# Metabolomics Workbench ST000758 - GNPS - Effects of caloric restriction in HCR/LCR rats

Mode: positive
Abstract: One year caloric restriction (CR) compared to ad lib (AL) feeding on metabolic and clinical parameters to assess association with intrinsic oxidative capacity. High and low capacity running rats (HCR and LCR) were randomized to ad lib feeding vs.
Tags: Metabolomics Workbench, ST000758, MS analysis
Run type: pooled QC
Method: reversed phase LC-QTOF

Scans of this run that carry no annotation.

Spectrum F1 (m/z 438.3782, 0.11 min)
m/z	RelativeIntensity
438.3768	9999
239.1493	9838
421.3563	4558
256.9637	3498
257.9687	2666
133.0862	2431
89.0615	1691
292.9798	1117
177.1171	1043
274.9786	835

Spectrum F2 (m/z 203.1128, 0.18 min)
m/z	RelativeIntensity
101.0033	9999
82.9939	5214
143.0460	4287
161.0567	2362
119.0133	2206
143.0097	1236
185.0688	719
110.9976	605
186.1074	502
173.0971	484

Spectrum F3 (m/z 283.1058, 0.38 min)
m/z	RelativeIntensity
283.1032	9999
114.9612	3755
118.8902	1376
201.0727	1288
112.8978	1215
227.0826	711
166.9512	655
209.0135	614
166.0779	517
201.0092	502

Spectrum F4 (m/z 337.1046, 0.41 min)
m/z	RelativeIntensity
337.1049	9999
138.9387	6386
236.9153	4184
238.9135	3239
136.9399	2018
140.9363	1869
114.8932	1147
112.8953	829
254.8552	797
292.8845	324

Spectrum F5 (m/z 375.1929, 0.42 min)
m/z	RelativeIntensity
375.1963	9999
112.8966	6825
292.8766	4765
276.9029	3188
136.9404	1047

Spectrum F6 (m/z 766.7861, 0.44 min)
m/z	RelativeIntensity
292.8740	9999
766.7858	8803
570.8356	8568
472.8598	6796
488.8308	6625
586.8030	6269
390.8570	4162
308.8492	4152
668.8133	3693
496.9031	3520

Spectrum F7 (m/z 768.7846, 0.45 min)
m/z	RelativeIntensity
490.8275	9999
392.9101	9916
588.8074	9624
708.7478	7285
294.8702	6273
572.8765	5752
670.8115	5261
234.9157	5241
292.8769	4214
308.8516	4190

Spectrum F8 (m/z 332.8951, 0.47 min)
m/z	RelativeIntensity
136.9404	9999
234.9173	8246
332.8953	2361

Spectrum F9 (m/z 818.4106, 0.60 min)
m/z	RelativeIntensity
415.2110	9999
432.2370	4956
387.1794	2374
818.4051	2118
404.2052	1520
119.0859	1091
281.1381	571

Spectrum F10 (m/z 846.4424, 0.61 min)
m/z	RelativeIntensity
415.2100	9999
432.2368	3994
846.4376	1489
119.0862	1271
281.1385	986
135.0808	450

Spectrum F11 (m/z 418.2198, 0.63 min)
m/z	RelativeIntensity
418.2215	9999
119.0853	5995
120.0888	4638
121.0919	2087
401.3438	573
135.0793	526
133.0663	396
137.0879	357
122.0965	337
105.0683	271

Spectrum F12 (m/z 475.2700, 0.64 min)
m/z	RelativeIntensity
475.2768	9999
59.0625	1005
458.2344	355
119.0839	271
60.0688	241
373.2168	240
177.1227	110
60.0803	96
135.0782	96
60.0614	64

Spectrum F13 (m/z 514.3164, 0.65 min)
m/z	RelativeIntensity
514.3155	9999
100.1135	1838
415.2103	1069
119.0853	1001
454.1633	868
124.9918	235
438.1946	225
320.0885	165
380.1015	149
233.0489	140

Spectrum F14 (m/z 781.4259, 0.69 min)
m/z	RelativeIntensity
437.1923	9999
453.1677	1910
781.4211	1466
367.2216	469

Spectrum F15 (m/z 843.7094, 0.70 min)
m/z	RelativeIntensity
453.1645	9999
456.1722	1772
455.1617	1137
457.1795	863
429.1399	804
454.1678	730
429.2809	552
429.3076	521
413.1890	495

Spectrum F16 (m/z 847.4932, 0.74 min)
m/z	RelativeIntensity
415.2119	9999
416.2162	9687
433.2428	4030
432.2387	4025
119.0865	1487
281.1393	799
135.0809	422

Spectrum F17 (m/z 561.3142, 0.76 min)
m/z	RelativeIntensity
543.3257	9999
147.1124	3278
184.0740	2568
525.3205	733
130.0867	688
185.0749	511
104.1091	448

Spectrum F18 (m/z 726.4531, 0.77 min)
m/z	RelativeIntensity
415.2103	9999
432.2385	3239
119.0863	1316
295.2275	982
726.4550	707
281.1392	671

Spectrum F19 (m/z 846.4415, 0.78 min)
m/z	RelativeIntensity
415.2115	9999
432.2383	2968
846.4415	1127
119.0863	978
281.1384	702

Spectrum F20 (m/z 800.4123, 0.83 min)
m/z	RelativeIntensity
415.2116	9999
369.1830	5781
386.2083	2817
432.2387	2766
800.4102	2041
313.1196	1312
454.1737	925
119.0859	903
281.1402	588
453.1660	534

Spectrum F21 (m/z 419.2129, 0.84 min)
m/z	RelativeIntensity
341.1780	9999
359.1885	5742
377.2007	569
402.2174	518

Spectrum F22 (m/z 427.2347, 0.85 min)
m/z	RelativeIntensity
427.2367	9999
59.0634	2890
367.1408	448
410.3387	284
284.1986	237
410.2250	190
349.2167	175

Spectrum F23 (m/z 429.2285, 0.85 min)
m/z	RelativeIntensity
429.2257	9999
119.0873	5214
369.1792	3567
313.1206	3327
133.1023	3193
369.1990	931
175.0196	801
133.0653	745
383.3316	632
88.1161	303

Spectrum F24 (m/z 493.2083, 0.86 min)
m/z	RelativeIntensity
451.1647	9999
493.2086	4978
331.1294	4711
433.1573	4389
395.1029	3200
387.1932	1797
377.0847	1535
476.2876	1438
275.0650	984
364.1789	754

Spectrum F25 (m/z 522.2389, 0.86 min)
m/z	RelativeIntensity
449.1498	9999
393.0873	3999
337.0243	1195
522.2382	1159
505.2109	668
260.9926	590

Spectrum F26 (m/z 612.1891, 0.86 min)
m/z	RelativeIntensity
595.1639	9999
612.1943	2951
565.1532	1809
539.0988	1594
552.1381	740
509.0903	687
117.0111	424

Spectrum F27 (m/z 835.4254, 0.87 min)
m/z	RelativeIntensity
421.2189	9999
835.4166	5297
437.1908	2239
439.2276	478

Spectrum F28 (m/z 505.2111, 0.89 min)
m/z	RelativeIntensity
393.0854	9999
449.1477	7631
337.0248	3723
407.1191	836
445.1969	437

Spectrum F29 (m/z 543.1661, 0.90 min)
m/z	RelativeIntensity
543.1663	9999
487.1049	5317
526.1826	1510
184.0732	1020
470.1199	900
185.0768	256
437.1920	249

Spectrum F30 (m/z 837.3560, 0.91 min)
m/z	RelativeIntensity
453.1644	9999
423.1570	6035
837.3588	1937
495.2140	615
422.2218	535
423.2239	411

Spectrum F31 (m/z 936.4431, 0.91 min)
m/z	RelativeIntensity
415.2110	9999
449.1471	5141
936.4360	5043
432.2381	3100
616.1734	2946
522.2358	2347
119.0857	882
505.2051	824
281.1367	795
393.0810	622

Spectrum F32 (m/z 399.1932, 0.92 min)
m/z	RelativeIntensity
343.1313	9999
399.1938	5888
287.0693	2097
119.0872	967
227.0464	954
338.9680	514
83.0504	450
235.1494	439

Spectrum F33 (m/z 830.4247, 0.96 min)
m/z	RelativeIntensity
415.2142	9999
399.1934	6337
432.2381	4682
416.2258	3410
830.4280	3137
119.0865	1181
343.1270	1119
281.1415	665
397.1926	512
770.2244	486

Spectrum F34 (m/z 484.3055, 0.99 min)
m/z	RelativeIntensity
484.3045	9999
88.1135	3554
327.2041	1384
364.2263	842
346.2220	767
251.1237	746
283.1764	693
88.1251	544
467.3667	509
100.1134	471

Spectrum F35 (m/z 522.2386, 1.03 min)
m/z	RelativeIntensity
449.1491	9999
393.0858	3977
522.2391	1549
505.2187	1371
337.0240	1065
260.9925	548

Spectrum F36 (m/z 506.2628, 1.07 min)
m/z	RelativeIntensity
506.2614	9999
447.1886	2025
184.0739	1109
104.1086	629
488.3055	577
489.2083	281
196.1425	225
433.1572	209
504.7169	180
102.1279	173

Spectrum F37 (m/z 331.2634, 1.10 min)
m/z	RelativeIntensity
314.1472	9999
149.0230	9252
331.2630	8544
91.0557	8481
150.0269	6259
92.0582	4587
206.0898	3549
205.0853	1983
240.0745	721
313.2540	720

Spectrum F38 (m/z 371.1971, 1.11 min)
m/z	RelativeIntensity
59.0630	9999
371.2000	9173
315.1386	3081
353.2462	2132
268.2640	1829
185.1334	1520
175.0130	1467
354.1959	1164
157.1007	1120
203.1433	1078

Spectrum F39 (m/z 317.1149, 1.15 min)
m/z	RelativeIntensity
317.1140	9999
282.2495	5502
256.9633	3657
300.2631	3596
274.9748	1365
264.2412	1212
196.9499	1139
196.9157	928
98.9776	716
155.1497	576

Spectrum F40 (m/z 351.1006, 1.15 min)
m/z	RelativeIntensity
351.1012	9999
277.0873	1532
231.0919	1272
319.2280	748
334.2741	459
333.2878	305
333.2633	153
231.0705	127
214.0431	122
193.0681	116

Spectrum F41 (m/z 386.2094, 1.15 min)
m/z	RelativeIntensity
313.1190	9999
386.2099	4846
215.1429	4101
369.1815	3210
219.1374	2676
281.1731	2269
159.0793	2159
173.1312	2116
369.2039	1233
201.1265	1200

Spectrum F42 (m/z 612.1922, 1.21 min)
m/z	RelativeIntensity
595.1592	9999
612.1834	4938
539.0991	2300
279.1133	1588
335.1762	1209
223.0519	523
483.0382	491

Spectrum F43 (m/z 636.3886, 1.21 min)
m/z	RelativeIntensity
636.3849	9999
184.0726	2673
532.2686	1433
576.2532	552
574.2515	206
495.1858	192
481.1660	189
606.2835	177
574.1719	155
104.1088	154

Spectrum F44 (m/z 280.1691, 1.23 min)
m/z	RelativeIntensity
150.0266	9999
149.0228	9652
206.0915	1234
98.9768	1161
158.9980	866
122.0302	546
220.0567	437

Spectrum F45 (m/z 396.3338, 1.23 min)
m/z	RelativeIntensity
379.3032	9999
396.3290	6376
149.0224	6005
379.2093	3674
239.1476	1975
89.0602	1187
229.2147	1012
261.1605	889
133.0852	714
185.1902	548

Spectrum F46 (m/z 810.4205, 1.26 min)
m/z	RelativeIntensity
397.2006	9999
793.5310	2990
542.3217	1331
414.2289	1293
810.4147	1240
558.2961	1200
544.3449	1186
616.1640	1183
184.0727	733
793.5827	716

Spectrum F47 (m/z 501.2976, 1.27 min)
m/z	RelativeIntensity
471.2408	9999
59.0622	9893
484.1205	1448
102.1337	665

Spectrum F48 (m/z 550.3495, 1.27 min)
m/z	RelativeIntensity
550.3436	9999
491.2738	3171
533.2537	1182
104.1080	395
119.0875	353
399.1777	336
447.2476	301
367.2823	233
477.2197	219
265.1047	192

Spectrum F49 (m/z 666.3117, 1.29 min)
m/z	RelativeIntensity
666.3057	9999
606.2868	3247
184.0735	2336
520.3339	2135
367.1944	1518
503.1950	570
520.3551	538
503.1739	529
550.2622	520
547.2141	495

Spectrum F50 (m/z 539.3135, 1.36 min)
m/z	RelativeIntensity
539.3135	9999
502.3297	1277
104.1076	805
455.1866	657
509.7768	519
319.1952	380
502.2603	243
337.2736	231
520.3413	204
499.2120	202

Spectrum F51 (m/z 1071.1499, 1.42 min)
m/z	RelativeIntensity
1071.1478	9999
799.4674	147
104.1120	142
544.3478	124
1063.6273	121
542.3383	121
520.3140	113
799.5011	105
184.0726	98
811.4759	92

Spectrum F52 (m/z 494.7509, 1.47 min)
m/z	RelativeIntensity
184.0748	9999
476.3149	4099
104.1109	1873
311.2662	1079
124.9995	769

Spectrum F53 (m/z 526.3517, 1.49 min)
m/z	RelativeIntensity
526.3483	9999
467.2749	3364
327.2010	499
518.3179	386
423.2423	286
337.2702	285
104.1085	246
343.2839	231
287.2537	147
177.1142	147

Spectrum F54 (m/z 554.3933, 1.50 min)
m/z	RelativeIntensity
496.3390	9999
184.0728	4006
554.3902	1421
478.3310	410

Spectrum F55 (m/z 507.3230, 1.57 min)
m/z	RelativeIntensity
507.3251	9999
496.3407	7031
478.3298	2390
459.2501	2250
104.1069	1918
184.0737	1535
462.2821	659
313.2720	597
490.2349	525
498.3172	471

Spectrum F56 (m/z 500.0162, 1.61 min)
m/z	RelativeIntensity
184.0740	9999
186.0783	6404
497.3319	6141
185.0760	5888
478.3403	5418
444.2793	5032
496.3521	4383
443.2838	3671
496.3340	3563
187.0806	2762

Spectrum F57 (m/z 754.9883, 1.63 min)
m/z	RelativeIntensity
518.3213	9999
754.9930	9350
496.3391	8139
459.2467	2199
478.3288	1069
184.0718	1012
104.1064	777

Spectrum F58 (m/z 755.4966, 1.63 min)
m/z	RelativeIntensity
755.4927	9999
518.3226	4665
496.3400	4572
519.3239	2169
497.3457	1522
459.2456	1273
478.3288	937
184.0724	855
460.2508	595
104.1058	594

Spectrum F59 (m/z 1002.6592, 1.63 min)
m/z	RelativeIntensity
1002.6605	9999
991.6713	2174
496.3425	695
518.3234	414
507.3613	224
184.0729	138
992.6921	133
478.3332	129
459.2448	123
510.3536	110

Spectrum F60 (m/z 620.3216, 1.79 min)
m/z	RelativeIntensity
620.3205	9999
184.0733	1435
560.2990	876
504.2762	603
104.1072	389
445.2033	360
501.2310	311
522.3613	197
457.2124	184
475.2130	158
